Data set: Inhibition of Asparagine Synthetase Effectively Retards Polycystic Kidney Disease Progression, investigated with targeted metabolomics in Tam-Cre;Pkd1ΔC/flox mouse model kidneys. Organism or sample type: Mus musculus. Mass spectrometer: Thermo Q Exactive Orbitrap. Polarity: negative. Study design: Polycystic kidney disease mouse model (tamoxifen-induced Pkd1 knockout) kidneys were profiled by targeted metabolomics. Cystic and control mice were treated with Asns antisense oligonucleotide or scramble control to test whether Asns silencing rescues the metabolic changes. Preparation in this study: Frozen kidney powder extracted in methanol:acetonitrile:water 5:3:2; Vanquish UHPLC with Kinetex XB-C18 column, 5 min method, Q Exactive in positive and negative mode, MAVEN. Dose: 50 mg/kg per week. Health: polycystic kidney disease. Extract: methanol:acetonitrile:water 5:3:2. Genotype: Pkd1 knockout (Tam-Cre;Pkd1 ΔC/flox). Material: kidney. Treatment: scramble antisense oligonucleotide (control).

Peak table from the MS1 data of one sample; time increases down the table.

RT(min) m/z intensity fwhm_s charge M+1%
1.84 418.245 7.4e4 1 - -
1.84 383.010 6.8e4 6 - -
1.85 302.073 6.1e5 5 - -
1.85 249.153 3.9e5 1 1 13
1.85 194.906 2.5e5 5 - -
1.85 241.081 2.2e5 6 - -
1.85 276.054 1.9e5 5 - -
1.85 362.970 1.9e5 1 - -
1.85 318.980 1.6e5 1 - -
1.85 409.223 1.3e5 1 - -
1.85 325.148 1.2e5 2 - -
1.85 423.239 1.1e5 2 - -
1.85 223.101 1.1e5 3 - -
1.85 281.088 9.6e4 6 - -
1.85 377.076 8.7e4 3 - -
1.85 313.148 7.3e4 1 - -
1.85 288.164 7.3e4 1 - -
1.85 303.073 7.0e4 5 - -
1.85 140.986 6.8e4 14 - -
1.85 501.665 7.3e5 1 2 47
1.85 357.155 4.5e5 2 1 20
1.85 449.150 2.5e5 2 - -
1.85 146.966 1.1e5 5 - -
1.85 241.108 9.6e4 4 - -
1.86 297.134 7.2e5 2 1 16
1.86 343.140 6.6e5 2 1 19
1.86 117.929 6.4e5 19 - -
1.86 401.218 3.8e5 1 1 26
1.86 283.110 1.9e5 1 - -
1.86 377.022 1.8e5 4 - -
1.86 313.129 1.6e5 2 - -
1.86 359.135 1.0e5 2 - -
1.86 333.111 8.7e4 1 - -
1.86 278.051 8.0e4 6 - -
1.86 94.981 7.6e4 10 - -
1.86 447.134 7.7e5 1 1 22
1.86 514.673 7.5e5 2 2 42
1.86 221.067 5.9e5 5 - -
1.86 267.073 3.1e5 5 - -
1.86 345.050 3.0e5 9 1 16
